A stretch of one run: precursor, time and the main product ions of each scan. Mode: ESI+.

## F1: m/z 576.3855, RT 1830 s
91.050 = 289 / 105.003 = 58 / 115.070 = 108 / 117.078 = 135 / 121.063 = 142 / 163.077 = 243 / 283.180 = 51 / 283.262 = 91 / 289.188 = 69 / 291.225 = 293 / 292.234 = 88 / 295.149 = 52 / 297.163 = 54 / 309.263 = 56 / 315.184 = 67 / 335.252 = 134 / 349.252 = 93 / 367.261 = 70 / 407.292 = 57 / 425.320 = 67 / 433.225 = 146 / 441.324 = 76 / 465.323 = 103 / 523.402 = 69 / 556.394 = 67 / 559.369 = 107 / 574.392 = 67 / 576.386 = 999

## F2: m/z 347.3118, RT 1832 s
98.979 = 153 / 106.058 = 356 / 109.101 = 250 / 110.055 = 199 / 112.123 = 148 / 113.126 = 208 / 120.072 = 166 / 126.049 = 185 / 150.133 = 157 / 271.257 = 125 / 275.944 = 79 / 304.251 = 129 / 328.084 = 162 / 329.218 = 236 / 331.075 = 125 / 338.021 = 37 / 344.693 = 79 / 344.972 = 60 / 345.229 = 999

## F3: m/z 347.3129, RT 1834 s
94.055 = 95 / 97.089 = 350 / 98.092 = 357 / 100.103 = 299 / 103.070 = 758 / 106.067 = 744 / 107.073 = 693 / 108.071 = 313 / 121.023 = 321 / 133.099 = 386 / 149.025 = 510 / 263.120 = 255 / 264.004 = 80 / 269.227 = 197 / 272.162 = 255 / 273.049 = 168 / 288.193 = 313 / 288.985 = 124 / 302.230 = 226 / 313.139 = 292 / 327.985 = 124 / 328.068 = 131 / 328.977 = 102 / 329.263 = 284 / 333.272 = 175 / 343.131 = 219 / 344.873 = 131 / 345.229 = 999

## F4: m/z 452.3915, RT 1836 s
111.112 = 21 / 133.083 = 229 / 285.277 = 124 / 329.305 = 55 / 347.314 = 24 / 391.339 = 56 / 435.366 = 999 / 436.367 = 247 / 437.373 = 31

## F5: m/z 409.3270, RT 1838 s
107.073 = 24 / 111.115 = 21 / 133.084 = 208 / 134.088 = 23 / 195.126 = 24 / 285.277 = 53 / 347.313 = 26 / 391.339 = 999 / 392.342 = 195 / 393.344 = 27 / 409.325 = 635

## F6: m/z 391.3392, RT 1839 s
92.051 = 646 / 103.054 = 602 / 105.084 = 529 / 107.065 = 999 / 111.120 = 867 / 122.052 = 485 / 133.075 = 837 / 134.084 = 573 / 142.124 = 279 / 177.194 = 73 / 179.975 = 176 / 265.254 = 455 / 267.267 = 514 / 285.275 = 661 / 286.299 = 573 / 288.908 = 220 / 290.267 = 573 / 314.163 = 573 / 314.923 = 88 / 348.260 = 544 / 359.247 = 294 / 359.773 = 294 / 373.052 = 220 / 373.262 = 235 / 374.260 = 294 / 377.344 = 749

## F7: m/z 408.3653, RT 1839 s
107.069 = 34 / 111.114 = 30 / 133.083 = 318 / 134.086 = 24 / 195.123 = 31 / 285.277 = 52 / 347.311 = 36 / 391.339 = 999 / 392.342 = 222 / 393.340 = 26

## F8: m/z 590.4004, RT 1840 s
91.049 = 212 / 99.042 = 151 / 105.067 = 124 / 112.070 = 46 / 119.081 = 86 / 121.056 = 60 / 129.068 = 312 / 147.077 = 147 / 277.216 = 96 / 279.205 = 56 / 291.235 = 67 / 309.318 = 60 / 321.234 = 86 / 406.719 = 44 / 409.332 = 80 / 411.390 = 111 / 418.214 = 51 / 429.368 = 86 / 447.229 = 57 / 460.212 = 57 / 461.245 = 141 / 486.046 = 47 / 505.226 = 60 / 559.421 = 47 / 573.390 = 164 / 587.415 = 44 / 588.540 = 54 / 590.403 = 999

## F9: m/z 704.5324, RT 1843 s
121.070 = 28 / 261.217 = 52 / 269.176 = 45 / 287.237 = 35 / 291.234 = 59 / 292.245 = 27 / 293.173 = 39 / 305.259 = 29 / 311.183 = 222 / 312.183 = 34 / 331.264 = 51 / 337.195 = 28 / 345.274 = 37 / 349.271 = 65 / 355.211 = 143 / 369.281 = 44 / 437.328 = 105 / 438.316 = 53 / 495.369 = 175 / 496.369 = 67 / 503.297 = 47 / 553.402 = 47 / 565.510 = 62 / 687.497 = 230 / 688.499 = 103 / 689.497 = 29 / 702.482 = 29 / 704.525 = 999

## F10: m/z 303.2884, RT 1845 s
105.072 = 199 / 107.066 = 999 / 109.100 = 189 / 116.076 = 107 / 284.100 = 189 / 284.288 = 245

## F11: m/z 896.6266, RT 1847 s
96.086 = 143 / 117.095 = 285 / 118.091 = 130 / 127.029 = 174 / 285.230 = 205 / 286.268 = 156 / 290.729 = 153 / 299.248 = 667 / 300.263 = 542 / 301.272 = 270 / 307.272 = 169 / 308.746 = 132 / 313.273 = 768 / 314.279 = 345 / 315.275 = 208 / 330.321 = 182 / 336.244 = 127 / 423.309 = 226 / 469.294 = 161 / 537.475 = 387 / 538.478 = 999 / 539.492 = 838 / 556.498 = 192 / 557.470 = 208 / 585.942 = 189 / 645.337 = 228 / 782.311 = 130 / 856.565 = 132

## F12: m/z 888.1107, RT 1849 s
101.057 = 144 / 117.087 = 138 / 135.085 = 138 / 267.125 = 132 / 283.258 = 559 / 288.071 = 123 / 302.090 = 203 / 315.318 = 123 / 321.826 = 180 / 328.765 = 159 / 333.174 = 284 / 358.338 = 147 / 362.180 = 203 / 388.192 = 126 / 388.789 = 135 / 399.244 = 161 / 401.313 = 239 / 415.187 = 266 / 418.149 = 999 / 426.765 = 174 / 449.326 = 135 / 474.313 = 144 / 476.847 = 153 / 519.298 = 168 / 540.305 = 161 / 656.541 = 126 / 807.078 = 132 / 873.604 = 132

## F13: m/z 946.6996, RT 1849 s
95.077 = 471 / 100.082 = 375 / 101.057 = 788 / 115.060 = 519 / 117.092 = 490 / 284.124 = 365 / 298.112 = 384 / 306.128 = 423 / 339.081 = 577 / 348.064 = 461 / 362.169 = 720 / 363.181 = 932 / 409.373 = 423 / 411.247 = 423 / 423.299 = 615 / 438.698 = 509 / 440.932 = 375 / 474.309 = 413 / 474.412 = 394 / 475.311 = 768 / 496.323 = 471 / 561.502 = 365 / 585.436 = 384 / 599.841 = 643 / 613.381 = 500 / 645.247 = 547 / 832.702 = 461 / 931.647 = 999

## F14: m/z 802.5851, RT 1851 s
109.098 = 75 / 129.012 = 31 / 136.062 = 32 / 257.278 = 23 / 262.190 = 24 / 276.149 = 24 / 282.255 = 30 / 283.262 = 999 / 284.265 = 417 / 285.267 = 53 / 286.066 = 26 / 292.718 = 28 / 299.746 = 23 / 307.723 = 51 / 331.257 = 23 / 372.179 = 25 / 460.347 = 35 / 461.359 = 31 / 483.359 = 26 / 503.282 = 24 / 584.794 = 27 / 712.346 = 28 / 763.620 = 24 / 769.547 = 24 / 785.561 = 103 / 786.564 = 163 / 787.572 = 31 / 802.583 = 582

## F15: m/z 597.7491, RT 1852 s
113.053 = 235 / 117.091 = 531 / 133.084 = 999 / 267.169 = 263 / 283.270 = 263 / 309.183 = 658 / 311.199 = 272 / 313.306 = 800 / 314.319 = 365 / 327.189 = 311 / 353.219 = 404 / 357.333 = 715 / 358.329 = 272 / 383.317 = 253 / 393.842 = 205 / 395.240 = 329 / 397.250 = 223 / 415.256 = 413 / 441.269 = 205 / 465.367 = 202 / 473.347 = 290 / 485.331 = 211 / 503.312 = 245 / 507.409 = 229 / 579.469 = 438 / 580.479 = 320 / 595.436 = 420 / 595.667 = 214

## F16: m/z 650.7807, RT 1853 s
111.114 = 999 / 133.085 = 461 / 265.153 = 556 / 271.145 = 319 / 282.192 = 409 / 296.687 = 431 / 307.241 = 392 / 308.290 = 327 / 309.286 = 560 / 310.191 = 495 / 339.331 = 530 / 349.267 = 375 / 353.213 = 422 / 379.276 = 349 / 381.332 = 336 / 383.343 = 913 / 395.356 = 474 / 398.812 = 327 / 412.370 = 422 / 425.355 = 431 / 437.231 = 331 / 472.416 = 456 / 477.347 = 379 / 488.438 = 586 / 490.409 = 331 / 538.408 = 310 / 635.481 = 521 / 648.460 = 715

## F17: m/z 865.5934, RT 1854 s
133.086 = 999 / 254.136 = 487 / 269.763 = 427 / 283.164 = 470 / 287.193 = 495 / 306.736 = 453 / 309.185 = 418 / 314.306 = 427 / 320.259 = 538 / 322.232 = 461 / 333.172 = 871 / 353.202 = 478 / 357.328 = 973 / 357.792 = 436 / 371.225 = 427 / 377.206 = 581 / 395.333 = 418 / 399.259 = 504 / 414.203 = 410 / 419.229 = 487 / 428.105 = 410 / 438.820 = 453 / 540.279 = 418 / 571.397 = 461 / 573.850 = 478 / 597.305 = 487 / 617.377 = 769 / 851.618 = 453

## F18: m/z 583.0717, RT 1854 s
97.100 = 160 / 111.111 = 135 / 117.084 = 309 / 125.125 = 160 / 131.062 = 132 / 133.083 = 923 / 265.164 = 138 / 282.278 = 139 / 283.161 = 244 / 283.271 = 215 / 309.188 = 377 / 311.203 = 184 / 313.307 = 999 / 327.196 = 431 / 353.214 = 383 / 355.220 = 207 / 357.337 = 554 / 358.336 = 207 / 371.222 = 549 / 397.237 = 429 / 398.249 = 179 / 399.256 = 158 / 459.270 = 186 / 507.300 = 138 / 507.434 = 231 / 547.332 = 150 / 564.352 = 135 / 581.345 = 561

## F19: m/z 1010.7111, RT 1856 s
122.094 = 54 / 251.182 = 57 / 277.219 = 81 / 283.188 = 77 / 284.210 = 71 / 295.216 = 125 / 307.269 = 100 / 319.231 = 233 / 320.255 = 165 / 321.265 = 86 / 337.255 = 517 / 338.256 = 271 / 339.249 = 97 / 355.261 = 114 / 381.278 = 223 / 382.269 = 85 / 393.269 = 66 / 417.287 = 70 / 423.308 = 70 / 445.114 = 57 / 513.360 = 56 / 542.152 = 53 / 555.479 = 53 / 653.326 = 56 / 657.482 = 54 / 889.488 = 58 / 940.609 = 80 / 1010.718 = 999

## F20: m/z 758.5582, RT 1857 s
133.083 = 20 / 270.707 = 30 / 283.262 = 999 / 284.266 = 239 / 285.014 = 28 / 299.061 = 42 / 355.066 = 46 / 371.103 = 132 / 372.095 = 40 / 415.349 = 25 / 429.083 = 25 / 445.133 = 28 / 446.120 = 21 / 741.530 = 198 / 742.527 = 87 / 743.541 = 44 / 758.560 = 891

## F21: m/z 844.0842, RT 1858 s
87.050 = 255 / 133.081 = 776 / 142.093 = 233 / 273.929 = 265 / 293.201 = 233 / 295.679 = 219 / 299.733 = 242 / 309.180 = 219 / 314.304 = 315 / 326.703 = 265 / 340.718 = 297 / 341.773 = 255 / 357.329 = 338 / 358.329 = 246 / 363.791 = 224 / 367.744 = 224 / 423.313 = 255 / 441.296 = 297 / 474.345 = 265 / 479.264 = 228 / 493.304 = 265 / 517.314 = 260 / 568.481 = 255 / 673.465 = 237 / 790.475 = 224 / 836.212 = 260 / 837.529 = 274 / 844.091 = 999

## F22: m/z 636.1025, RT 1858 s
95.081 = 147 / 101.077 = 146 / 115.078 = 168 / 117.089 = 161 / 133.083 = 215 / 269.250 = 165 / 283.171 = 132 / 291.211 = 248 / 295.692 = 168 / 309.186 = 379 / 311.322 = 484 / 328.195 = 162 / 339.325 = 249 / 353.206 = 332 / 369.378 = 143 / 370.383 = 135 / 371.221 = 227 / 383.345 = 289 / 397.239 = 206 / 398.249 = 141 / 412.335 = 141 / 427.373 = 131 / 429.356 = 161 / 441.375 = 195 / 529.350 = 125 / 617.437 = 137 / 620.546 = 147 / 634.430 = 999

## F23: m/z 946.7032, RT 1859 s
103.065 = 386 / 115.077 = 310 / 133.081 = 295 / 213.128 = 401 / 271.071 = 454 / 291.761 = 288 / 309.148 = 303 / 329.256 = 394 / 331.242 = 310 / 335.760 = 348 / 339.264 = 507 / 423.321 = 310 / 429.303 = 340 / 432.289 = 288 / 446.147 = 295 / 466.359 = 325 / 497.306 = 386 / 537.473 = 288 / 541.384 = 348 / 546.372 = 280 / 548.423 = 333 / 571.438 = 348 / 605.193 = 318 / 730.776 = 288 / 931.672 = 303 / 942.695 = 348 / 943.330 = 295 / 946.696 = 999

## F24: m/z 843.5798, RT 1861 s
113.059 = 169 / 117.092 = 408 / 133.086 = 904 / 283.265 = 148 / 295.690 = 431 / 296.203 = 150 / 309.189 = 281 / 313.304 = 228 / 314.307 = 163 / 319.755 = 173 / 326.215 = 289 / 341.775 = 139 / 342.270 = 194 / 342.770 = 258 / 357.325 = 299 / 358.328 = 161 / 377.207 = 148 / 386.293 = 271 / 388.296 = 137 / 407.810 = 126 / 471.337 = 157 / 507.416 = 140 / 827.585 = 176 / 835.040 = 210 / 835.572 = 226 / 836.081 = 583 / 836.595 = 166 / 843.574 = 999

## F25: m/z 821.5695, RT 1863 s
111.115 = 214 / 117.084 = 350 / 131.061 = 141 / 133.084 = 509 / 283.260 = 209 / 296.196 = 157 / 309.197 = 244 / 313.306 = 255 / 319.761 = 368 / 333.191 = 134 / 341.215 = 133 / 341.774 = 296 / 355.217 = 134 / 357.335 = 363 / 371.234 = 166 / 385.796 = 133 / 401.361 = 164 / 408.813 = 129 / 413.373 = 127 / 423.302 = 164 / 427.772 = 155 / 476.314 = 173 / 617.372 = 256 / 656.513 = 133 / 813.076 = 209 / 813.569 = 561 / 814.062 = 451 / 821.563 = 999

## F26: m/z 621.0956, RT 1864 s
95.079 = 196 / 97.099 = 265 / 105.070 = 258 / 111.111 = 601 / 117.096 = 414 / 133.084 = 999 / 252.167 = 209 / 265.164 = 476 / 270.032 = 214 / 276.147 = 338 / 283.249 = 267 / 295.284 = 223 / 295.697 = 242 / 309.194 = 479 / 339.321 = 456 / 339.706 = 209 / 353.212 = 343 / 371.234 = 348 / 381.318 = 196 / 383.349 = 338 / 397.241 = 251 / 430.257 = 283 / 485.289 = 237 / 548.314 = 209 / 603.403 = 375 / 607.495 = 285 / 617.360 = 239 / 619.323 = 248

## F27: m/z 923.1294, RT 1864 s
130.033 = 492 / 309.184 = 661 / 327.088 = 553 / 349.178 = 507 / 401.059 = 522 / 407.377 = 538 / 408.709 = 599 / 441.272 = 676 / 446.357 = 553 / 452.177 = 738 / 462.321 = 507 / 464.229 = 522 / 465.253 = 738 / 465.376 = 615 / 472.435 = 938 / 493.310 = 538 / 504.363 = 522 / 542.155 = 615 / 624.330 = 507 / 641.448 = 553 / 749.348 = 507 / 760.546 = 738 / 768.930 = 768 / 792.930 = 584 / 844.102 = 753 / 903.531 = 553 / 909.749 = 584 / 921.063 = 999

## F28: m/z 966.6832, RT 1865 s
67.945 = 366 / 107.073 = 290 / 119.080 = 427 / 123.074 = 366 / 135.120 = 282 / 268.170 = 290 / 272.170 = 343 / 273.226 = 320 / 292.239 = 313 / 319.240 = 282 / 320.243 = 625 / 322.251 = 397 / 337.240 = 831 / 338.249 = 999 / 353.309 = 328 / 358.135 = 465 / 419.275 = 282 / 489.366 = 389 / 494.344 = 343 / 545.495 = 519 / 559.388 = 404 / 590.497 = 297 / 597.389 = 290 / 609.424 = 305 / 617.515 = 282 / 770.591 = 313 / 932.640 = 297 / 966.676 = 984

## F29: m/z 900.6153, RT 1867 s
95.046 = 394 / 109.090 = 430 / 133.099 = 508 / 135.086 = 464 / 267.177 = 377 / 284.170 = 482 / 299.190 = 394 / 307.254 = 657 / 318.717 = 386 / 340.043 = 359 / 349.105 = 412 / 365.122 = 377 / 374.195 = 517 / 394.214 = 377 / 406.131 = 403 / 410.285 = 570 / 418.366 = 394 / 442.292 = 403 / 478.394 = 377 / 484.391 = 403 / 548.684 = 394 / 594.478 = 421 / 613.331 = 403 / 645.358 = 639 / 821.536 = 745 / 822.073 = 999 / 822.576 = 719 / 828.225 = 377

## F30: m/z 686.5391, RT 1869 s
101.053 = 19 / 111.050 = 18 / 130.041 = 23 / 133.104 = 21 / 262.713 = 16 / 301.279 = 31 / 309.192 = 22 / 335.158 = 28 / 353.208 = 20 / 357.144 = 94 / 358.148 = 43 / 359.142 = 23 / 373.110 = 19 / 384.255 = 14 / 398.183 = 23 / 413.278 = 45 / 441.313 = 22 / 442.315 = 33 / 488.316 = 15 / 523.465 = 42 / 648.412 = 26 / 666.558 = 28 / 667.517 = 30 / 668.490 = 14 / 670.499 = 21 / 671.496 = 32 / 684.548 = 48 / 686.536 = 999

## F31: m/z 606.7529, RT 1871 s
111.113 = 30 / 115.078 = 43 / 117.091 = 195 / 133.086 = 45 / 266.991 = 36 / 281.047 = 87 / 283.021 = 53 / 285.011 = 110 / 291.213 = 177 / 292.222 = 36 / 299.059 = 165 / 307.283 = 29 / 309.233 = 42 / 349.258 = 119 / 353.227 = 35 / 355.069 = 999 / 356.069 = 33 / 371.096 = 71 / 371.220 = 55 / 373.076 = 67 / 407.298 = 112 / 415.046 = 63 / 418.994 = 63 / 425.302 = 55 / 465.339 = 73 / 483.341 = 32 / 489.056 = 61 / 577.121 = 101

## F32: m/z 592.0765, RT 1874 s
89.056 = 122 / 95.085 = 310 / 97.098 = 224 / 109.104 = 185 / 111.116 = 474 / 113.060 = 190 / 125.127 = 145 / 133.083 = 999 / 265.156 = 342 / 283.175 = 245 / 295.299 = 204 / 309.185 = 497 / 313.242 = 139 / 327.202 = 269 / 339.322 = 508 / 353.221 = 594 / 354.773 = 146 / 371.228 = 263 / 372.243 = 121 / 383.361 = 347 / 397.249 = 228 / 415.258 = 247 / 441.263 = 119 / 459.282 = 152 / 490.411 = 134 / 529.318 = 138 / 573.387 = 200 / 590.401 = 283

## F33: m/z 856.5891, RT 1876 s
89.056 = 531 / 95.086 = 544 / 110.058 = 335 / 117.095 = 424 / 123.124 = 310 / 133.083 = 670 / 265.154 = 322 / 276.152 = 487 / 277.146 = 310 / 326.197 = 329 / 327.191 = 392 / 331.245 = 322 / 355.285 = 392 / 383.361 = 405 / 393.207 = 531 / 400.308 = 354 / 400.823 = 329 / 405.946 = 329 / 437.218 = 519 / 441.276 = 417 / 445.295 = 398 / 481.258 = 386 / 511.344 = 354 / 778.199 = 322 / 796.455 = 341 / 815.450 = 335 / 849.066 = 999 / 856.585 = 885

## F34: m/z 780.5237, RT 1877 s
117.092 = 68 / 133.084 = 173 / 254.136 = 71 / 270.706 = 46 / 271.207 = 48 / 276.157 = 81 / 299.727 = 59 / 300.228 = 55 / 309.276 = 619 / 313.311 = 67 / 314.304 = 72 / 330.857 = 44 / 333.181 = 80 / 366.261 = 53 / 377.200 = 117 / 433.794 = 52 / 435.203 = 52 / 441.309 = 93 / 455.822 = 95 / 515.365 = 53 / 519.866 = 45 / 575.446 = 56 / 656.415 = 48 / 764.498 = 53 / 767.538 = 267 / 772.007 = 99 / 772.480 = 46 / 780.515 = 999

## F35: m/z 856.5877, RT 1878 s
95.080 = 427 / 111.107 = 471 / 117.086 = 558 / 123.120 = 169 / 133.084 = 896 / 283.173 = 193 / 289.197 = 166 / 295.783 = 177 / 331.193 = 188 / 332.753 = 193 / 339.329 = 316 / 349.176 = 212 / 377.803 = 226 / 383.371 = 171 / 393.214 = 397 / 397.241 = 204 / 398.804 = 188 / 577.445 = 161 / 671.972 = 171 / 723.918 = 343 / 726.572 = 177 / 777.533 = 381 / 778.051 = 210 / 778.533 = 218 / 848.520 = 253 / 849.058 = 999 / 849.575 = 226 / 856.583 = 803

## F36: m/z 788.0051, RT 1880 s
113.054 = 865 / 131.061 = 401 / 133.083 = 999 / 168.010 = 455 / 261.124 = 571 / 262.166 = 401 / 265.167 = 410 / 267.186 = 410 / 291.201 = 473 / 309.215 = 571 / 314.314 = 651 / 325.231 = 428 / 329.675 = 428 / 335.255 = 669 / 337.725 = 740 / 342.742 = 446 / 344.242 = 384 / 350.181 = 722 / 361.257 = 642 / 418.769 = 473 / 425.330 = 562 / 458.325 = 660 / 472.925 = 508 / 536.612 = 392 / 668.337 = 428 / 773.573 = 624 / 780.982 = 392 / 788.003 = 830

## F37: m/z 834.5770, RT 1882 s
95.081 = 81 / 97.099 = 98 / 109.103 = 69 / 111.112 = 103 / 117.089 = 102 / 133.081 = 400 / 252.158 = 52 / 283.177 = 64 / 310.188 = 64 / 339.322 = 146 / 340.324 = 55 / 353.213 = 90 / 376.791 = 46 / 383.349 = 89 / 384.362 = 71 / 393.198 = 48 / 399.289 = 95 / 419.227 = 50 / 701.436 = 53 / 745.412 = 58 / 755.532 = 100 / 756.017 = 85 / 826.062 = 139 / 826.573 = 346 / 827.071 = 266 / 827.553 = 149 / 829.035 = 63 / 834.576 = 999

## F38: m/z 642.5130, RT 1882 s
91.007 = 7 / 109.100 = 6 / 117.087 = 20 / 131.102 = 6 / 133.091 = 12 / 257.249 = 9 / 262.193 = 7 / 278.212 = 9 / 283.168 = 7 / 291.212 = 10 / 301.270 = 79 / 302.275 = 24 / 309.187 = 22 / 328.753 = 7 / 367.250 = 12 / 389.251 = 9 / 407.330 = 9 / 465.351 = 7 / 477.376 = 11 / 495.384 = 18 / 505.339 = 6 / 535.425 = 9 / 623.494 = 16 / 625.479 = 13 / 626.492 = 7 / 639.365 = 7 / 640.500 = 9 / 642.512 = 999

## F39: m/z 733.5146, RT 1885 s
117.086 = 135 / 133.084 = 302 / 265.164 = 78 / 274.176 = 43 / 295.690 = 68 / 309.196 = 65 / 313.307 = 239 / 314.311 = 73 / 317.710 = 44 / 319.759 = 81 / 327.204 = 38 / 341.774 = 112 / 342.269 = 100 / 344.238 = 36 / 353.220 = 64 / 357.338 = 167 / 363.789 = 67 / 364.284 = 40 / 385.803 = 38 / 397.243 = 39 / 551.428 = 35 / 612.886 = 70 / 613.382 = 53 / 724.997 = 294 / 725.497 = 328 / 726.007 = 140 / 731.532 = 42 / 733.516 = 999

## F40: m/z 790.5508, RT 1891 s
109.101 = 51 / 111.118 = 52 / 117.091 = 95 / 131.071 = 36 / 133.085 = 296 / 265.170 = 52 / 274.177 = 46 / 295.294 = 61 / 295.697 = 46 / 296.187 = 41 / 296.306 = 42 / 309.192 = 45 / 339.328 = 77 / 353.218 = 62 / 377.297 = 45 / 383.348 = 73 / 398.811 = 60 / 399.293 = 41 / 437.223 = 36 / 656.892 = 57 / 657.402 = 59 / 782.038 = 217 / 782.536 = 133 / 783.030 = 158 / 783.547 = 39 / 784.518 = 49 / 785.005 = 55 / 790.548 = 999

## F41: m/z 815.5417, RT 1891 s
109.119 = 649 / 115.073 = 844 / 117.083 = 475 / 264.166 = 649 / 270.085 = 533 / 276.144 = 465 / 280.147 = 436 / 283.265 = 572 / 291.216 = 776 / 307.675 = 649 / 346.223 = 446 / 357.150 = 688 / 364.797 = 514 / 376.199 = 912 / 380.332 = 562 / 382.735 = 436 / 396.766 = 495 / 409.277 = 620 / 454.844 = 630 / 530.328 = 582 / 543.368 = 572 / 727.543 = 592 / 758.587 = 582 / 790.448 = 446 / 791.573 = 485 / 799.589 = 999 / 801.461 = 795 / 803.568 = 553

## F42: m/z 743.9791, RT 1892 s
130.048 = 239 / 133.078 = 239 / 259.165 = 148 / 262.244 = 192 / 273.178 = 214 / 284.138 = 261 / 309.277 = 772 / 310.277 = 307 / 311.273 = 162 / 313.311 = 313 / 328.163 = 148 / 342.927 = 133 / 352.233 = 429 / 353.201 = 135 / 357.127 = 216 / 357.326 = 135 / 396.267 = 202 / 411.352 = 356 / 444.273 = 168 / 547.320 = 366 / 562.524 = 324 / 563.533 = 164 / 724.564 = 332 / 725.561 = 315 / 735.446 = 251 / 735.954 = 301 / 741.561 = 655 / 743.981 = 999

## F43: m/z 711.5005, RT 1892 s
102.063 = 73 / 117.089 = 198 / 133.085 = 668 / 134.087 = 52 / 177.114 = 73 / 265.162 = 108 / 274.180 = 55 / 295.688 = 67 / 309.187 = 89 / 313.309 = 231 / 314.312 = 55 / 317.698 = 52 / 319.767 = 47 / 341.771 = 147 / 342.273 = 63 / 353.218 = 83 / 357.336 = 226 / 363.788 = 131 / 385.801 = 53 / 397.241 = 57 / 441.264 = 53 / 590.860 = 135 / 591.367 = 110 / 702.986 = 500 / 703.489 = 309 / 703.987 = 143 / 704.490 = 52 / 711.500 = 999

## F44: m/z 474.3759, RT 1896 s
107.084 = 21 / 307.262 = 999 / 308.262 = 233 / 309.280 = 126 / 457.342 = 48 / 458.359 = 24 / 472.358 = 76 / 474.379 = 27

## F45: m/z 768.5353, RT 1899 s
95.080 = 50 / 97.096 = 47 / 102.064 = 37 / 109.098 = 62 / 111.114 = 56 / 113.058 = 29 / 117.089 = 88 / 123.117 = 28 / 125.128 = 25 / 131.068 = 25 / 133.084 = 328 / 265.161 = 27 / 295.690 = 49 / 309.188 = 51 / 339.324 = 101 / 353.217 = 26 / 354.782 = 44 / 376.791 = 36 / 383.350 = 83 / 397.242 = 26 / 634.884 = 42 / 635.390 = 29 / 760.023 = 237 / 760.525 = 223 / 761.022 = 152 / 761.530 = 55 / 762.505 = 40 / 768.536 = 999

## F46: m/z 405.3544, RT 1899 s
59.985 = 424 / 93.063 = 520 / 97.098 = 999 / 103.069 = 506 / 109.096 = 328 / 116.057 = 684 / 119.079 = 397 / 263.236 = 411 / 282.248 = 698 / 282.880 = 233 / 283.241 = 561 / 294.056 = 520 / 296.217 = 561 / 299.255 = 575 / 307.254 = 287 / 309.159 = 493 / 329.305 = 411 / 348.880 = 233 / 355.264 = 397 / 356.223 = 630 / 364.292 = 698 / 369.275 = 766 / 386.353 = 315 / 387.318 = 520 / 390.298 = 630 / 403.131 = 575 / 403.303 = 945

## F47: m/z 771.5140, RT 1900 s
89.055 = 42 / 95.081 = 63 / 97.097 = 52 / 109.101 = 68 / 111.112 = 83 / 117.088 = 167 / 123.116 = 49 / 133.085 = 465 / 134.087 = 39 / 265.157 = 56 / 295.684 = 57 / 309.184 = 42 / 339.327 = 125 / 340.329 = 49 / 353.208 = 53 / 377.294 = 41 / 383.349 = 91 / 634.894 = 41 / 760.025 = 136 / 760.521 = 337 / 761.020 = 193 / 761.525 = 79 / 762.503 = 71 / 762.994 = 45 / 768.536 = 478 / 769.034 = 999 / 769.535 = 678 / 771.509 = 386

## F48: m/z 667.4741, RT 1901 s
111.113 = 103 / 117.089 = 376 / 133.086 = 999 / 252.162 = 92 / 265.165 = 294 / 269.284 = 92 / 283.173 = 92 / 295.685 = 180 / 309.190 = 219 / 313.308 = 654 / 314.309 = 194 / 317.696 = 87 / 341.775 = 142 / 342.275 = 96 / 353.215 = 271 / 357.332 = 589 / 358.339 = 170 / 363.790 = 182 / 371.225 = 97 / 377.215 = 96 / 397.235 = 167 / 538.324 = 89 / 546.838 = 141 / 547.334 = 113 / 658.963 = 413 / 659.469 = 334 / 659.969 = 145 / 667.476 = 507

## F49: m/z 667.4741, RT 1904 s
111.115 = 69 / 117.089 = 279 / 131.068 = 70 / 133.084 = 999 / 177.113 = 123 / 265.165 = 109 / 295.689 = 78 / 309.190 = 166 / 313.309 = 350 / 314.311 = 88 / 319.760 = 90 / 327.202 = 67 / 341.775 = 141 / 353.219 = 143 / 357.334 = 331 / 358.333 = 70 / 363.792 = 90 / 364.292 = 66 / 397.240 = 115 / 441.270 = 63 / 538.325 = 71 / 546.835 = 114 / 547.335 = 84 / 658.959 = 347 / 659.461 = 238 / 659.959 = 142 / 661.425 = 58 / 667.474 = 436

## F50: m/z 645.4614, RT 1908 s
111.116 = 91 / 117.088 = 329 / 133.085 = 999 / 177.115 = 110 / 265.165 = 199 / 269.281 = 90 / 295.688 = 152 / 309.191 = 245 / 313.308 = 576 / 314.307 = 154 / 327.200 = 85 / 341.775 = 129 / 342.277 = 106 / 353.217 = 210 / 357.334 = 320 / 358.339 = 116 / 363.785 = 125 / 397.239 = 159 / 401.353 = 80 / 441.272 = 98 / 463.398 = 83 / 516.314 = 111 / 524.821 = 167 / 525.327 = 101 / 635.377 = 88 / 636.944 = 291 / 637.445 = 195 / 645.463 = 286

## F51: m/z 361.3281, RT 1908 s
89.053 = 197 / 95.082 = 90 / 107.062 = 188 / 108.057 = 147 / 111.114 = 328 / 117.088 = 197 / 126.054 = 274 / 131.101 = 258 / 147.098 = 225 / 262.166 = 151 / 263.908 = 53 / 265.246 = 94 / 315.119 = 29 / 315.293 = 999 / 318.122 = 254 / 320.749 = 90 / 321.255 = 184 / 324.739 = 53 / 325.682 = 201 / 327.231 = 156 / 342.151 = 131 / 344.330 = 33 / 347.312 = 328 / 347.750 = 25 / 357.085 = 217 / 359.260 = 106

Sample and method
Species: Bacillus velezensis
Instrument: micrOTOF-Q II
Study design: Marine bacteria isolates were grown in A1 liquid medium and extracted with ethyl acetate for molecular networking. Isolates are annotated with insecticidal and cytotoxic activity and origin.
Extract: ethyl acetate
Method: C18 reverse phase, ESI positive, micrOTOF-Q II
Medium: A1 liquid medium
Material: bacterial culture extract
Insecticidal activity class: C
Dataset: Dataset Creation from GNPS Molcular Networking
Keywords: Marine, Bacteria
